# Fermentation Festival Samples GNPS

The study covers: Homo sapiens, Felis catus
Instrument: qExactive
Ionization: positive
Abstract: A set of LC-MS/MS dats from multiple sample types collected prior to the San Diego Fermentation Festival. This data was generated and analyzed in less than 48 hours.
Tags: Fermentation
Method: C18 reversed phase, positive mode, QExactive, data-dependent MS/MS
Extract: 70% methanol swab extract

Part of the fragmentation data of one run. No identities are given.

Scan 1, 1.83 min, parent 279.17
m/z         Abundance %
120.0809    100
132.1020    4
149.0232    39

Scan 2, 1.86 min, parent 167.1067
m/z         Abundance %
105.0339    44
105.0701    10
107.0858    100
109.0650    53
121.0648    9
121.1013    52
123.0802    11
125.0600    9
125.0962    18
131.0854    14
138.9856    8
139.1116    9
143.9754    16
149.0234    16
149.0600    16
149.0959    87
149.1324    9
167.1065    100

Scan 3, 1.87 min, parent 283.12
m/z         Abundance %
247.1313    3
265.1407    100

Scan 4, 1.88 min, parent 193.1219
m/z         Abundance %
105.0702    71
107.0859    41
118.9633    25
119.0855    36
133.0646    29
133.1012    65
135.0806    47
141.9789    21
147.0804    47
147.1165    89
149.0237    32
151.1117    25
157.1012    25
161.0599    37
165.1268    37
169.9730    53
175.1110    43
193.1216    100

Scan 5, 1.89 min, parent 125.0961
m/z         Abundance %
105.0701    5
107.0858    41
109.0650    3
125.0961    100

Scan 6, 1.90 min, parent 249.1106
m/z         Abundance %
105.0339    4
129.0698    4
131.0857    10
145.1009    5
150.0675    5
157.0649    3
159.0803    19
161.0961    24
171.0795    4
187.0751    16
189.0911    11
189.1273    4
191.1062    5
204.0786    9
221.1171    5
231.1015    10
231.1382    3
249.1112    100

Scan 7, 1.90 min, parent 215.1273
m/z         Abundance %
101.0600    26
107.0857    16
109.0651    30
109.1016    34
111.0810    16
119.0856    21
127.1118    100
129.0546    8
133.1008    33
137.0960    35
139.0751    24
151.1117    52
155.1066    74
156.1102    8
161.0958    19
179.1064    87
197.1170    72
215.1256    46

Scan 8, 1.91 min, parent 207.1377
m/z         Abundance %
105.0700    6
107.0858    14
109.0652    4
119.0855    8
121.1011    8
123.0807    12
131.0859    5
133.1004    4
147.0803    5
147.1167    9
149.0959    100
161.0119    5
161.0958    8
161.1325    5
165.1272    8
189.0911    5
189.1271    11
207.1377    75

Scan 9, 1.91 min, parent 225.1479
m/z         Abundance %
105.0702    30
107.0857    37
109.0649    28
119.0857    52
121.1012    53
123.0805    92
125.0961    38
137.0958    27
139.0752    48
143.1066    26
147.1165    32
149.0960    100
161.0960    31
161.1324    40
165.1272    43
167.1061    35
189.1272    31
207.1373    98

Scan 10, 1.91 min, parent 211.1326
m/z         Abundance %
109.0650    35
123.0442    34
123.0806    23
125.0598    51
133.1011    44
135.0805    37
140.0466    32
147.1167    24
151.1116    27
153.0908    100
165.0910    28
165.1270    35
175.1117    35
179.0703    32
193.0854    27
193.1220    72
200.9182    28
211.1301    54

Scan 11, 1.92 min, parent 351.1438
m/z         Abundance %
105.0339    6
113.0600    6
167.0702    9
193.0850    6
196.0876    7
197.0948    6
205.0862    6
209.0963    21
211.1118    14
224.0831    8
227.1064    17
239.1064    99
255.1015    34
283.0962    100
303.1226    19
315.1218    60
333.1301    21
351.1400    64

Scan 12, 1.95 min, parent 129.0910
m/z         Abundance %
101.0600    7
111.0446    5
111.0807    100
111.9691    4
129.0910    60

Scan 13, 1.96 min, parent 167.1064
m/z         Abundance %
105.0337    100
105.0702    6
107.0858    59
109.0650    29
115.9702    4
121.0648    5
121.1012    34
123.0445    5
123.0806    6
125.0599    4
125.0961    11
131.0854    8
139.1116    6
143.9748    6
149.0233    6
149.0598    12
149.0960    50
167.1064    55

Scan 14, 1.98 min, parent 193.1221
m/z         Abundance %
105.0701    61
107.0859    36
119.0857    44
123.0807    20
133.0648    41
133.1011    100
135.0802    70
141.9787    26
147.0806    26
147.1168    75
149.0234    26
151.1118    31
157.1006    22
161.0597    44
165.1270    33
169.9732    38
175.1119    58
193.1218    97

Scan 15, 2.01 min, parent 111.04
m/z         Abundance %
101.4958    100

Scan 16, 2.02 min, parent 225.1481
m/z         Abundance %
107.0858    37
109.0650    26
119.0856    43
121.1012    52
123.0805    74
125.0961    29
137.0959    25
139.0752    46
149.0960    74
161.0961    28
161.1322    32
165.1272    37
167.1063    27
179.1066    25
189.0911    24
189.1271    31
207.1376    100
225.1475    26

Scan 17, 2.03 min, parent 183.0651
m/z         Abundance %
113.9638    12
123.0442    100
137.0960    3
140.0467    26
141.9586    3
155.0701    43
183.0650    14

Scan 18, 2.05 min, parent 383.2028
m/z         Abundance %
133.8717    1
149.0589    1
167.0687    1
179.0884    1
201.0914    1
205.0858    3
213.2487    1
217.0398    1
219.1023    1
231.0539    1
269.0813    1
301.1071    1
321.1669    1
325.1643    1
347.1847    1
365.1559    3
365.1949    13
383.2054    100

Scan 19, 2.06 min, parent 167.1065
m/z         Abundance %
105.0337    100
105.0700    6
107.0857    66
109.0650    22
121.1012    33
123.0442    3
123.0804    3
123.1169    3
125.0961    8
131.0854    8
139.1115    5
149.0597    5
149.0959    65
167.1064    63

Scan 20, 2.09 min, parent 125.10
m/z         Abundance %
105.0704    5
107.0858    36
109.0653    3
125.0961    100

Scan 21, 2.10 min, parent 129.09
m/z         Abundance %
101.0599    5
111.0443    3
111.0806    100
111.1169    13
129.0910    72

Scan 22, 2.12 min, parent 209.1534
m/z         Abundance %
107.0857    35
109.0650    37
109.1014    25
121.0648    23
121.1012    28
123.0805    100
133.1010    56
139.1115    31
149.0595    28
149.1323    26
151.0753    26
151.1116    73
153.0907    23
163.1478    24
173.1322    34
177.0543    33
191.1427    32
209.1533    54

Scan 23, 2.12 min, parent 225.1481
m/z         Abundance %
107.0857    31
109.0650    21
119.0855    41
121.1012    37
123.0804    49
125.0962    25
137.0959    24
147.1165    23
149.0959    68
161.0960    30
161.1322    27
165.1272    24
167.1065    24
179.1065    24
189.0906    18
189.1273    30
207.1012    22
207.1375    100

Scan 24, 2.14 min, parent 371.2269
m/z         Abundance %
105.0338    5
133.0858    100
177.1118    10
213.0428    6
231.0535    22
249.0629    8
268.9774    8
285.0091    43
299.0618    5

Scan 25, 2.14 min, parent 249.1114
m/z         Abundance %
129.0699    6
131.0854    10
143.0852    3
145.0650    2
157.0645    5
159.0802    23
161.0958    12
171.0803    5
173.0591    2
187.0751    23
189.0907    12
199.0749    3
204.0777    10
216.0779    4
221.1168    5
231.0533    3
231.1013    10
249.1115    100

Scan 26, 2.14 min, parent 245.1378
m/z         Abundance %
105.0337    7
107.0857    18
109.1014    4
111.0806    3
121.1013    3
123.0804    3
125.0961    100
135.0804    9
143.1065    6
153.0907    8
163.1115    3
171.1012    19
189.1119    68
221.9940    7
227.1273    26
245.1378    39

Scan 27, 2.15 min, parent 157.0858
m/z         Abundance %
111.0806    100
121.0649    26
129.0910    4
139.0751    23
139.1115    4
157.0847    29

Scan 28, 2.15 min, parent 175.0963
m/z         Abundance %
111.0806    100
129.0911    23
129.1469    10
131.0856    5
139.0753    22
157.0857    86
175.0965    75

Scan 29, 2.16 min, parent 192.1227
m/z         Abundance %
105.0339    4
111.0807    29
129.0909    9
139.0754    8
140.9821    5
157.0857    59
168.9780    10
175.0963    100

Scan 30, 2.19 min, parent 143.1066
m/z         Abundance %
101.0964    34
107.0858    45
120.0236    24
125.0961    100
143.1065    23

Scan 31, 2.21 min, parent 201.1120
m/z         Abundance %
105.0702    11
109.1014    59
111.0807    10
113.0963    17
114.0553    11
119.0856    81
123.0803    42
137.0959    100
141.0906    13
147.0804    15
151.0748    24
155.1062    27
155.9743    11
165.0906    32
165.1275    10
173.1173    21
183.1010    22
201.1112    24

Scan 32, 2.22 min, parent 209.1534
m/z         Abundance %
105.0701    16
107.0858    21
109.0649    25
109.1014    21
121.1013    19
123.0805    100
125.0962    23
133.1011    40
135.0803    16
149.0596    20
149.0961    16
149.1324    20
151.0750    16
151.1116    73
153.0909    16
173.1324    18
177.0545    21
209.1534    27

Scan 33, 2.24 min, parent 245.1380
m/z         Abundance %
105.0338    8
106.0372    4
107.0858    20
109.1015    5
121.1013    6
123.0806    6
125.0962    100
135.0804    10
139.1118    3
143.1064    5
153.0908    10
163.1118    5
171.1014    18
189.1120    63
217.0748    4
221.9935    12
227.1274    25
245.1379    41

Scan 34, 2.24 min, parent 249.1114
m/z         Abundance %
111.0806    11
121.1013    7
129.0699    6
131.0855    11
149.0961    5
157.0651    5
157.0856    9
159.0803    24
161.0960    11
167.1065    5
171.0802    5
175.0964    13
187.0752    22
189.0907    13
204.0781    10
213.1116    15
231.1010    10
249.1115    100

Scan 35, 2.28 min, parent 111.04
m/z         Abundance %
111.0443    44
111.0806    100

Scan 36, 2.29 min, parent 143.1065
m/z         Abundance %
101.0964    49
102.0128    4
104.0362    4
107.0858    64
120.0237    36
125.0961    100
143.1070    22

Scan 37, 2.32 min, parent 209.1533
m/z         Abundance %
107.0858    25
109.0650    39
109.1015    25
121.0649    23
121.1012    21
123.0805    100
125.0961    21
131.0854    20
133.1011    44
149.0598    27
149.0958    20
149.1322    22
151.0756    26
151.1116    92
173.1324    21
177.0543    27
191.1428    24
209.1534    40

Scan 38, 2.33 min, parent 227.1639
m/z         Abundance %
107.0858    21
109.0650    12
109.1014    100
121.0285    11
121.1012    23
123.0805    63
125.0961    47
127.1117    33
133.1011    27
135.0803    13
149.1323    21
151.1116    75
165.0545    17
169.1221    13
173.1323    22
189.1117    15
191.1428    24
209.1534    45

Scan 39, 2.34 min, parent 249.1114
m/z         Abundance %
129.0698    6
131.0855    10
143.0856    3
145.0649    2
157.0646    5
159.0803    25
161.0959    7
171.0801    5
173.0592    2
187.0751    24
189.0907    13
199.0749    4
204.0778    12
216.0780    4
219.1013    2
221.1167    5
231.1012    11
249.1116    100

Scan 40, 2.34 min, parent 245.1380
m/z         Abundance %
107.0858    18
109.1014    5
116.9664    3
121.1014    6
123.0803    3
125.0962    100
135.0804    11
139.1116    3
143.1064    6
153.0910    8
163.1112    4
171.1013    23
189.1119    66
199.0442    7
227.1275    30
245.1380    43

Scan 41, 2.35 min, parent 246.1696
m/z         Abundance %
107.0858    4
121.0648    5
123.0806    10
125.0598    23
125.0960    7
126.0995    13
147.1167    4
165.1273    14
175.1120    7
183.1378    10
189.1118    4
190.1152    9
193.1221    64
211.1326    100
228.1308    5

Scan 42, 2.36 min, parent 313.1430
m/z         Abundance %
107.0493    6
117.0700    4
120.0806    4
125.0598    6
133.0858    4
135.0440    25
151.0390    21
209.1167    11
211.0750    10
225.0907    100
237.0904    11
239.1059    5
249.0905    8
249.1277    4
251.1063    26
259.1111    8
277.1206    12
295.1293    4

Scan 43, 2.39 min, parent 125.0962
m/z         Abundance %
105.0703    4
107.0494    1
107.0858    30
109.0651    2
125.0962    100

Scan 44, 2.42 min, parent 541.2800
m/z         Abundance %
181.0491    2
217.0835    2
235.0936    2
329.0838    10
397.1463    4
479.1878    12
481.1674    5
523.2717    58
541.2818    100

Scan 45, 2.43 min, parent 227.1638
m/z         Abundance %
107.0857    17
109.1014    100
121.1013    18
123.0805    43
125.0961    38
127.0753    9
127.1118    32
133.1011    19
135.0804    8
149.1323    17
151.1116    60
153.0909    8
167.1427    9
169.1221    10
173.1323    18
189.1118    9
191.1429    21
209.1535    36

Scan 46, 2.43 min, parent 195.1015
m/z         Abundance %
105.0701    12
107.0493    81
107.0857    16
109.0650    11
121.1013    16
131.0855    13
135.0803    49
135.1166    9
137.0960    12
149.0959    21
154.0621    7
163.0751    73
167.0701    52
177.0910    17
177.1273    9
177.1636    8
180.0781    9
195.1013    100

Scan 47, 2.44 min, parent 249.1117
m/z         Abundance %
129.0698    6
131.0854    9
141.0697    2
143.0856    2
145.0644    3
157.0646    6
159.0802    26
161.0959    9
170.0731    2
171.0798    6
187.0750    25
189.0907    14
199.0747    4
204.0778    11
216.0774    4
221.1166    5
231.1012    13
249.1117    100

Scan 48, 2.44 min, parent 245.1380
m/z         Abundance %
107.0858    17
109.1015    4
121.1012    10
125.0961    100
135.0805    8
135.1168    4
139.1117    6
143.1063    5
153.0906    8
163.1116    6
171.1013    23
189.1119    59
227.0586    6
227.1273    27
245.1378    40

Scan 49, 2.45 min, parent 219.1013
m/z         Abundance %
109.1014    4
129.0699    9
131.0855    18
141.0697    11
157.0645    12
158.0722    5
159.0803    31
169.0643    10
170.0727    4
173.1173    6
174.0673    33
175.0750    11
186.0674    7
187.0752    7
189.0907    100
191.1064    9
201.0908    40
219.1013    94

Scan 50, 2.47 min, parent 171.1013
m/z         Abundance %
101.0967    7
107.0857    63
111.0806    7
117.0701    4
125.0961    100
135.0803    10
153.0908    4

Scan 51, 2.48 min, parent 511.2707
m/z         Abundance %
181.0488    3
267.1562    24
278.1263    4
479.2455    100
511.2725    93

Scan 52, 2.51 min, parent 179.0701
m/z         Abundance %
105.0338    24
105.0702    12
119.0492    25
119.0856    4
123.0442    3
133.0647    18
133.1010    8
146.0361    4
147.0439    100
161.0595    64
161.0954    3
179.0701    77

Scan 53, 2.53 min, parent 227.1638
m/z         Abundance %
107.0858    11
109.1014    100
119.0855    6
121.1013    12
123.0805    33
123.1169    7
125.0961    17
127.0753    10
127.1117    31
133.1011    16
137.0959    5
149.1322    17
151.1116    55
167.1429    9
169.1221    11
173.1322    14
191.1428    18
209.1533    28

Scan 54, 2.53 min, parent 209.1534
m/z         Abundance %
105.0701    13
107.0857    18
109.0648    13
109.1014    36
119.0857    13
121.1012    16
123.0805    100
131.0853    12
133.1011    39
135.0802    15
149.0596    14
149.1323    27
151.1116    99
167.1427    15
173.1324    22
177.0544    17
191.1428    26
209.1533    47

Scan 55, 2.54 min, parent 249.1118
m/z         Abundance %
129.0699    7
131.0854    11
143.0852    3
145.0646    2
157.0646    6
159.0803    27
161.0959    10
171.0802    6
173.0593    3
187.0751    28
189.0907    15
199.0750    4
204.0778    13
216.0777    4
219.1012    2
221.1168    5
231.1012    12
249.1117    100

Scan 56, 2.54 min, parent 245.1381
m/z         Abundance %
107.0858    20
109.1013    4
121.1012    5
125.0961    100
135.0803    9
143.1064    6
153.0908    9
163.1117    4
171.1013    25
189.1119    59
199.0444    5
227.0588    5
227.1274    25
245.1378    40

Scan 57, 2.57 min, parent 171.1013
m/z         Abundance %
101.0965    6
107.0857    71
111.0806    8
117.0700    5
125.0960    100
135.0804    13
153.0905    5

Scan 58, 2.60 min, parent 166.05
m/z         Abundance %
100.9913    6
105.0338    100
106.0371    8
116.9663    4
119.0016    12
139.9819    3
142.9666    7
142.9785    8
143.0014    3
145.0172    12
161.0120    8
163.0276    61

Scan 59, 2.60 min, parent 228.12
m/z         Abundance %
105.0337    27
109.1013    3
110.1047    5
122.1047    3
123.0806    3
124.0839    3
125.0960    14
126.0994    20
149.0596    100
152.1148    7
192.1460    4
210.1568    8

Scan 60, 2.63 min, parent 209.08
m/z         Abundance %
103.0545    16
109.0649    10
121.0648    33
123.0805    14
131.0490    16
133.1010    10
145.0282    34
145.1009    11
149.0595    52
151.1116    11
153.0544    13
163.0750    11
163.1114    13
177.0543    100
181.0856    14
191.0700    51
191.1062    16
209.0805    55

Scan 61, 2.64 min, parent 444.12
m/z         Abundance %
105.0336    24
133.0860    5
149.0596    81
150.0628    41
187.0072    14
188.0093    7
233.0779    68
234.0814    61
247.0072    23
248.0097    22
273.0230    57
274.0253    100
291.0337    54
292.0357    97
296.1050    5
304.0725    5
340.0917    10

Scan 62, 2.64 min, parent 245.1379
m/z         Abundance %
107.0858    19
109.1013    4
121.1012    5
125.0961    100
135.0803    9
143.1065    5
153.0908    8
171.1013    30
189.1119    53
227.1274    25
245.1378    37

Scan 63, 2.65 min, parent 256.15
m/z         Abundance %
105.0337    100
106.0369    9
119.0016    4
134.0302    3
143.0358    46
145.0169    9
149.0596    17
152.0412    11
163.0276    51
171.0483    5
181.0379    10
197.0116    7
221.1171    5
227.0585    15
237.0633    7
245.0691    43

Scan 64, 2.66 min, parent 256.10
m/z         Abundance %
105.0338    100
106.0373    4
119.0018    4
134.0304    6
143.0358    52
145.0171    12
149.0594    11
152.0411    13
163.0276    56
171.0489    9
181.0380    11
197.0120    8
227.0586    16
237.0642    6
245.0692    47

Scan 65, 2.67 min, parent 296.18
m/z         Abundance %
102.0679    34
105.0337    14
124.0806    15
133.0859    100
146.0934    4
177.1120    14
179.0014    4
180.0053    5
197.0114    9
198.0157    17
215.0227    5
216.0256    4
268.0562    18

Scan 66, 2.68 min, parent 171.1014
m/z         Abundance %
101.0963    4
107.0858    65
109.0649    4
111.0807    9
117.0703    4
125.0961    100
135.0802    10
153.0905    3

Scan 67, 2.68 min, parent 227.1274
m/z         Abundance %
107.0858    10
109.1014    5
111.0807    2
117.0702    2
121.1014    3
125.0962    48
135.0804    6
143.1064    3
153.0910    5
171.1014    16
189.1119    25
227.1275    100

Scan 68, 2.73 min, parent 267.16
m/z         Abundance %
107.0859    7
111.0806    7
121.1014    7
123.0805    14
125.0598    10
141.0909    9
149.0959    16
163.1115    8
167.1065    20
171.1164    7
189.1273    17
191.1064    24
207.1377    14
209.1170    100
231.1376    17
249.1117    7
249.1481    37
267.1570    18

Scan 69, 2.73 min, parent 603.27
m/z         Abundance %
227.0581    10
245.0692    85
263.0797    49
397.1531    3
415.1631    100

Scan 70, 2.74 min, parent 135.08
m/z         Abundance %
105.0702    4
107.0493    5
107.0858    34
109.0650    1
115.0544    3
117.0700    15
135.0803    100

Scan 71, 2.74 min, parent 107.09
m/z         Abundance %
105.0450    10
105.0701    100

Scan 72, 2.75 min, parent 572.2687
m/z         Abundance %
151.0751    5
161.0595    6
163.0751    25
167.0701    100
177.0907    4
179.0699    5
181.0856    11
187.0751    4
193.0857    34
233.1168    6
237.1117    5
323.1272    6
355.1533    9

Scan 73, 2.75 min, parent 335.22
m/z         Abundance %
102.0679    28
105.0337    54
124.0805    12
131.0705    4
133.0858    100
146.0938    6
149.0593    9
155.0989    4
163.0274    9
177.1119    18
197.0116    8
207.0537    19
230.0696    38
251.1249    4
267.0534    20
277.1410    3
285.0644    5
317.1732    4

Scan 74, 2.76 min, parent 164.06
m/z         Abundance %
105.0338    12
106.0373    8
116.9664    17
117.9662    21
123.0445    16
139.9820    33
140.9819    100
